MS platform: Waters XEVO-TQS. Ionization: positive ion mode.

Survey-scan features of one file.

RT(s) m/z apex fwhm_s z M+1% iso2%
173 288.087 2.8e7 11 - - -
173 239.946 2.5e7 22 - - -
173 515.914 2.3e7 19 - - -
174 388.336 2.2e7 7 - - -
179 694.628 2.7e7 29 - - -
179 734.376 2.6e7 22 - - -
179 694.756 2.4e7 11 - - -
181 694.564 3.1e7 93 - - -
181 694.692 2.7e7 37 - - -
181 694.820 2.6e7 37 - - -
181 715.302 2.5e7 5 - - -
181 388.208 2.4e7 25 - - -
184 585.109 2.5e7 9 - - -
186 585.237 2.5e7 10 - - -
188 408.693 2.8e7 19 - - -
192 715.046 3.9e7 109 - - -
192 715.110 3.8e7 109 - - -
192 714.598 3.2e7 96 - - -
192 212.865 3.1e7 6 - - -
193 733.992 6.6e7 109 - - -
193 734.248 4.8e7 109 - - -
193 714.918 4.1e7 107 - - -
193 212.929 3.0e7 9 - - -
193 714.534 2.9e7 6 - - -
195 832.882 2.9e7 113 - - -
196 272.339 4.2e7 5 - - -
196 272.147 4.0e7 6 - - -
196 272.211 3.8e7 7 - - -
196 272.019 3.8e7 6 - - -
196 271.891 3.8e7 5 - - -
196 272.083 3.8e7 6 - - -
196 271.955 3.4e7 5 - - -
196 271.827 3.0e7 5 - - -
196 112.799 2.8e7 9 - - -
198 331.619 4.9e7 111 - - -
198 272.275 3.5e7 6 - - -
200 734.120 6.0e7 107 - - -
200 833.074 3.0e7 110 - - -
200 833.138 2.9e7 13 - - -
201 686.371 3.4e7 141 - - -
